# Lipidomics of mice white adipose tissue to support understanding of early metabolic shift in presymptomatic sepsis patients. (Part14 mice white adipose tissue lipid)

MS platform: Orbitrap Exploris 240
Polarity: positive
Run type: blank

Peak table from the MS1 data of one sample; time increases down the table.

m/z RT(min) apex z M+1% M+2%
789.077 6.63 5.5e4 - - -
762.562 6.64 7.3e4 - - -
730.533 6.64 5.1e4 - - -
1030.765 6.65 6.5e4 - - -
796.748 6.65 6.1e4 - - -
755.387 6.66 6.0e4 - - -
772.567 6.68 5.2e4 - - -
777.331 6.71 6.9e4 - - -
755.221 6.71 5.9e4 - - -
772.065 6.72 5.4e4 3 105 -
796.580 6.74 8.6e4 - - -
772.232 6.74 6.0e4 - - -
764.894 6.75 7.7e4 - - -
789.411 6.76 6.6e4 - - -
781.738 6.79 5.6e4 - - -
1050.112 6.80 5.6e4 - - -
731.038 6.82 5.8e4 - - -
789.243 6.83 7.9e4 3 73 -
1050.447 6.83 5.2e4 - - -
791.842 6.85 8.2e4 - - -
740.553 6.85 5.7e4 - - -
1049.779 6.89 6.7e4 - - -
740.712 6.89 5.0e4 - - -
750.551 6.90 5.6e4 - - -
747.883 6.92 5.7e4 - - -
799.084 6.92 5.1e4 - - -
822.599 6.93 5.2e4 - - -
760.628 6.94 1.3e5 - - -
823.603 6.94 6.9e4 - - -
799.251 6.94 5.8e4 - - -
782.238 6.94 5.0e4 - - -
792.092 6.96 7.0e4 - - -
477.302 6.96 5.1e4 - - -
774.565 6.97 7.6e4 - - -
761.633 6.97 7.0e4 - - -
737.641 6.98 1.8e5 - - -
782.079 6.98 9.3e4 - - -
1069.127 6.98 5.5e4 - - -
731.536 7.00 6.3e4 - - -
806.353 7.01 7.6e4 - - -
527.403 7.01 5.1e4 - - -
798.750 7.02 6.0e4 - - -
798.918 7.03 5.6e4 - - -
757.556 7.04 7.3e4 - - -
791.589 7.05 6.7e4 - - -
1069.460 7.05 5.5e4 - - -
609.881 7.07 5.6e4 - - -
662.232 7.08 6.5e4 - - -
833.107 7.10 5.1e4 - - -
720.874 7.12 5.0e4 - - -
806.601 7.15 8.2e4 - - -
816.096 7.15 8.1e4 - - -
520.486 7.16 6.7e4 - - -
806.855 7.16 5.8e4 - - -
784.409 7.16 5.0e4 - - -
761.200 7.17 1.3e5 1 66 -
549.918 7.17 5.1e4 - - -
815.929 7.18 5.4e4 3 107 -
767.064 7.19 6.3e4 2 65 -
760.200 7.20 1.5e5 - - -
682.179 7.20 5.2e4 - - -
716.522 7.21 7.8e4 - - -
767.230 7.21 6.2e4 - - -
808.590 7.24 5.8e4 - - -
760.228 7.27 5.9e4 - - -
767.398 7.29 5.7e4 - - -
833.107 7.29 5.0e4 - - -
767.563 7.33 5.8e4 - - -
825.602 7.33 5.0e4 - - -
777.073 7.33 5.0e4 - - -
818.595 7.38 5.6e4 - - -
1088.807 7.39 5.0e4 - - -
636.479 7.41 5.2e4 - - -
801.586 7.41 5.1e4 - - -
818.098 7.41 5.0e4 - - -
776.571 7.45 5.3e4 - - -
801.421 7.47 6.3e4 - - -
718.529 7.48 5.6e4 - - -
776.904 7.50 5.2e4 - - -
789.576 7.50 5.0e4 - - -
820.863 7.51 7.3e4 - - -
821.114 7.51 6.4e4 - - -
816.263 7.52 6.8e4 1 77 -
794.082 7.52 6.3e4 - - -
793.915 7.52 6.2e4 - - -
716.521 7.54 5.2e4 - - -
694.520 7.56 6.0e4 - - -
794.248 7.56 5.8e4 - - -
736.542 7.56 5.4e4 - - -
759.897 7.58 6.8e4 - - -
835.373 7.61 5.9e4 - - -
758.569 7.63 7.7e4 - - -
1107.819 7.67 5.6e4 - - -
986.235 7.70 5.8e4 - - -
820.602 7.70 5.5e4 - - -
811.100 7.71 7.3e4 - - -
334.915 7.75 5.2e4 - - -
984.235 7.78 5.6e4 - - -
701.193 7.79 5.4e4 - - -
803.922 7.79 5.4e4 - - -
700.234 7.80 8.4e4 1 68 -
786.743 7.81 6.0e4 - - -
640.588 7.84 1.1e5 1 36 -
762.396 7.92 5.4e4 - - -
803.588 7.95 8.2e4 - - -
778.915 7.97 7.7e4 - - -
786.577 7.98 8.1e4 - - -
617.466 7.98 5.2e4 - - -
980.333 8.02 1.6e5 1 77 70
714.527 8.02 6.6e4 - - -
817.610 8.02 6.5e4 - - -
538.147 8.02 6.1e4 - - -
820.766 8.02 5.9e4 - - -
945.199 8.02 5.7e4 - - -
499.816 8.02 5.2e4 - - -
789.482 8.02 5.0e4 - - -
225.061 8.02 5.0e4 - - -
952.301 8.03 2.0e5 1 81 71
966.317 8.03 9.8e4 - - -
593.442 8.03 6.9e4 - - -
720.874 8.03 6.3e4 - - -
864.640 8.04 7.9e4 - - -
798.264 8.04 7.8e4 - - -
796.251 8.04 6.9e4 - - -
762.181 8.04 5.0e4 - - -
752.562 8.05 8.3e4 2 72 -
730.534 8.05 7.1e4 - - -
835.617 8.05 7.0e4 - - -
762.225 8.05 5.8e4 - - -
813.762 8.05 5.5e4 - - -
781.582 8.06 8.1e4 - - -
740.222 8.06 7.7e4 - - -
849.884 8.06 7.3e4 - - -
749.547 8.06 5.6e4 - - -
984.726 8.06 5.4e4 - - -
790.588 8.06 4.9e4 - - -
379.014 8.07 1.1e5 - - -
695.523 8.07 7.2e4 - - -
849.632 8.07 6.6e4 - - -
662.497 8.07 6.3e4 - - -
770.561 8.07 5.7e4 - - -
441.361 8.07 5.0e4 - - -
967.318 8.08 9.5e4 - - -
864.394 8.08 7.9e4 - - -
828.104 8.08 7.7e4 - - -
820.603 8.08 7.0e4 - - -
447.282 8.08 6.8e4 - - -
735.110 8.08 6.8e4 - - -
643.484 8.08 6.3e4 - - -
601.374 8.08 6.2e4 - - -
701.193 8.08 6.2e4 3 153 -
731.037 8.08 5.2e4 - - -
396.284 8.09 9.7e4 - - -
681.490 8.09 7.2e4 - - -
579.362 8.09 6.9e4 - - -
549.918 8.09 6.5e4 - - -
665.499 8.09 6.0e4 - - -
623.890 8.09 5.7e4 - - -
615.455 8.09 5.7e4 - - -
467.820 8.09 5.6e4 - - -
1006.720 8.09 5.5e4 - - -
912.586 8.10 8.0e4 1 87 -
741.543 8.10 7.6e4 - - -
789.577 8.10 6.1e4 - - -
201.008 8.10 6.0e4 - - -
687.182 8.10 5.9e4 - - -
745.456 8.10 5.1e4 - - -
203.086 8.12 2.0e5 - - -
791.569 8.12 1.1e5 1 65 -
307.950 8.12 9.5e4 - - -
748.543 8.12 9.2e4 - - -
771.901 8.12 7.9e4 - - -
584.358 8.12 6.5e4 - - -
759.898 8.12 6.2e4 - - -
611.186 8.12 5.9e4 - - -
830.607 8.12 5.8e4 - - -
256.300 8.12 5.7e4 - - -
909.556 8.12 5.4e4 - - -
227.450 8.12 5.4e4 - - -
710.394 8.12 5.4e4 - - -
225.061 8.12 5.3e4 - - -
827.536 8.12 5.0e4 - - -
837.565 8.13 1.8e5 1 68 -
905.553 8.13 1.1e5 - - -
843.582 8.13 9.1e4 - - -
571.429 8.13 7.4e4 - - -
772.068 8.13 7.3e4 - - -
726.528 8.13 6.4e4 - - -
762.180 8.13 6.2e4 - - -
733.548 8.13 6.0e4 - - -
639.398 8.13 5.9e4 - - -
371.240 8.14 1.2e5 - - -
850.135 8.14 9.1e4 - - -
551.345 8.14 7.0e4 - - -
837.612 8.14 6.2e4 - - -
986.235 8.14 5.8e4 - - -
499.816 8.14 5.7e4 - - -
789.482 8.14 5.7e4 - - -
251.185 8.14 5.2e4 - - -
779.575 8.15 1.0e5 - - -
992.737 8.15 7.7e4 - - -
728.822 8.15 5.9e4 - - -
477.302 8.15 5.8e4 - - -
673.493 8.15 5.7e4 - - -
728.535 8.15 5.5e4 - - -
653.908 8.15 5.4e4 - - -
865.529 8.15 5.0e4 - - -
740.220 8.16 6.5e4 - - -
1146.512 8.16 5.6e4 - - -
213.160 8.16 5.3e4 - - -
751.601 8.17 8.0e4 - - -
537.147 8.18 9.6e4 - - -
425.915 8.18 8.1e4 - - -
720.536 8.18 7.6e4 - - -
686.506 8.18 6.3e4 - - -
716.520 8.18 6.2e4 - - -
322.002 8.18 6.0e4 - - -
840.123 8.18 5.8e4 - - -
873.562 8.18 5.1e4 - - -
728.964 8.18 4.9e4 - - -
695.523 8.19 6.5e4 - - -
806.257 8.19 6.4e4 - - -
735.396 8.19 5.9e4 - - -
813.595 8.20 6.4e4 - - -
864.896 8.23 5.5e4 - - -
447.346 8.23 4.9e4 - - -
864.642 8.25 9.4e4 - - -
909.556 8.25 5.0e4 - - -
680.480 8.27 1.1e5 - - -
847.618 8.27 5.8e4 - - -
788.233 8.42 5.6e4 1 70 72
879.156 8.51 7.2e4 - - -
731.535 8.51 5.2e4 - - -
796.582 8.51 5.2e4 - - -
740.553 8.52 5.1e4 - - -
811.103 8.55 6.2e4 - - -
609.881 8.56 6.1e4 - - -
875.652 8.61 5.0e4 - - -
878.905 8.69 5.9e4 - - -
791.588 8.72 5.1e4 - - -
745.548 8.74 5.0e4 - - -
817.609 8.76 5.9e4 - - -
798.263 8.76 5.1e4 - - -
893.665 8.79 6.7e4 - - -
788.233 8.89 5.0e4 - - -
654.211 8.95 8.2e4 1 56 39
801.089 8.97 5.4e4 - - -
745.548 8.99 5.4e4 - - -
593.442 9.05 5.3e4 - - -
774.564 9.06 6.1e4 - - -
660.308 9.16 7.1e4 - - -
677.335 9.18 5.4e4 - - -
511.355 9.21 9.9e4 - - -
1194.818 9.22 7.1e4 - - -
1195.821 9.31 5.8e4 - - -
789.577 9.31 5.0e4 - - -
687.183 9.31 5.0e4 - - -
835.220 9.40 1.4e5 - - -
760.587 9.46 8.1e4 - - -
690.264 9.48 1.3e5 - - -
681.846 9.50 5.8e4 - - -
745.548 9.51 5.2e4 - - -
731.535 9.52 5.4e4 - - -
788.233 9.56 2.1e5 1 77 67
615.455 9.64 5.7e4 - - -
716.519 9.70 5.2e4 - - -
937.197 9.75 5.4e4 - - -
791.585 9.80 6.2e4 - - -
894.187 9.81 6.8e4 1 80 65
753.563 9.85 5.6e4 - - -
818.595 10.00 5.6e4 - - -
856.638 10.00 5.0e4 - - -
753.565 10.03 7.6e4 - - -
631.894 10.03 5.0e4 - - -
836.219 10.05 2.0e5 - - -
753.164 10.07 5.2e4 - - -
837.219 10.08 1.2e5 1 68 -
613.164 10.08 5.4e4 - - -
820.601 10.10 5.2e4 - - -
733.548 10.11 6.2e4 - - -
720.874 10.12 6.2e4 - - -
681.845 10.13 6.0e4 3 89 -
992.740 10.13 5.8e4 - - -
839.624 10.13 5.2e4 - - -
217.105 10.14 5.7e4 - - -
786.601 10.17 5.8e4 - - -
480.850 10.19 6.1e4 - - -
617.385 10.21 5.1e4 - - -
659.481 10.23 6.9e4 - - -
637.468 10.23 5.1e4 - - -
869.146 10.24 5.4e4 - - -
631.895 10.24 5.1e4 - - -
765.175 10.26 6.7e4 - - -
740.555 10.29 6.4e4 - - -
745.548 10.29 5.5e4 - - -
777.574 10.30 6.6e4 - - -
527.403 10.32 5.1e4 - - -
643.484 10.33 5.7e4 - - -
601.374 10.33 5.3e4 - - -
868.645 10.33 5.3e4 - - -
749.549 10.34 8.4e4 - - -
638.270 10.34 5.7e4 3 83 -
301.142 10.35 5.0e4 - - -
774.252 10.39 6.4e4 - - -
776.574 10.39 6.3e4 - - -
694.522 10.39 5.5e4 - - -
775.254 10.39 5.4e4 - - -
686.182 10.39 5.2e4 - - -
418.880 10.40 9.0e4 - - -
304.896 10.40 8.8e4 - - -
538.147 10.40 5.4e4 - - -
898.170 10.41 6.6e4 - - -
721.207 10.41 6.5e4 - - -
637.468 10.41 5.7e4 - - -
662.497 10.41 5.1e4 - - -
668.619 10.43 1.6e5 1 41 -
748.543 10.43 9.3e4 - - -
778.916 10.43 6.5e4 - - -
707.495 10.43 5.5e4 - - -
687.506 10.43 5.1e4 - - -
745.548 10.44 5.3e4 - - -
764.773 10.45 5.6e4 - - -
740.221 10.46 6.2e4 - - -
764.973 10.47 8.1e4 - - -
595.372 10.47 5.8e4 - - -
710.394 10.47 5.2e4 - - -
1054.353 10.48 9.1e4 1 98 95
1041.334 10.48 5.7e4 - - -
682.180 10.48 5.2e4 - - -
1026.319 10.50 9.8e4 - - -
357.927 10.50 8.2e4 - - -
810.602 10.50 7.2e4 - - -
718.531 10.50 5.0e4 - - -
1027.321 10.51 1.1e5 1 94 53
720.538 10.51 7.7e4 - - -
721.507 10.51 6.9e4 - - -
322.002 10.51 5.7e4 - - -
662.832 10.51 5.7e4 - - -
1040.333 10.51 5.4e4 - - -
778.584 10.51 5.1e4 - - -
288.290 10.51 4.9e4 - - -
665.461 10.52 1.7e5 1 26 -
682.486 10.52 1.2e5 - - -
724.536 10.52 1.0e5 - - -
798.596 10.52 6.6e4 - - -
340.864 10.52 5.5e4 - - -
765.578 10.53 1.3e5 - - -
1057.352 10.53 6.9e4 - - -
706.496 10.54 7.4e4 - - -
274.975 10.54 5.3e4 - - -
739.553 10.55 1.7e5 - - -
686.440 10.55 1.6e5 - - -
612.163 10.55 7.4e4 - - -
759.899 10.55 6.1e4 - - -
966.219 10.55 5.5e4 - - -
750.559 10.56 1.9e5 1 69 -
701.408 10.56 1.7e5 1 63 24
986.235 10.56 4.9e4 - - -
662.498 10.57 5.4e4 - - -
537.535 10.58 1.1e5 1 51 -
836.957 10.58 7.4e4 - - -
710.519 10.59 1.4e5 - - -
610.625 10.59 9.2e4 - - -
753.062 10.59 5.3e4 - - -
720.875 10.61 7.5e4 - - -
776.576 10.61 5.9e4 1 58 -
701.193 10.61 5.4e4 - - -
716.520 10.61 5.2e4 - - -
662.833 10.61 5.1e4 - - -
379.014 10.62 1.3e5 - - -
686.181 10.62 5.6e4 - - -
724.042 10.63 5.8e4 - - -
681.845 10.63 5.3e4 - - -
611.628 10.63 5.3e4 - - -
604.790 10.66 5.6e4 - - -
266.927 10.73 5.2e4 - - -
665.499 10.75 5.7e4 - - -
820.600 10.76 5.4e4 - - -
535.837 10.76 5.2e4 - - -
636.479 10.76 5.0e4 - - -
798.594 10.77 5.1e4 - - -
789.577 10.80 5.2e4 - - -
753.565 10.83 5.2e4 - - -
733.547 10.86 5.8e4 - - -
818.595 10.86 5.2e4 - - -
682.180 10.89 5.1e4 - - -
593.442 10.93 5.0e4 - - -
847.618 10.94 5.1e4 - - -
639.398 10.95 5.0e4 - - -
835.617 10.96 5.4e4 - - -
749.548 10.98 5.6e4 - - -
734.526 10.98 5.1e4 - - -
803.589 11.01 5.1e4 - - -
724.042 11.02 6.3e4 - - -
686.182 11.05 5.0e4 - - -
643.484 11.08 5.5e4 - - -
745.548 11.09 5.2e4 - - -
980.727 11.12 5.5e4 - - -
817.609 11.14 6.0e4 - - -
836.958 11.14 5.4e4 - - -
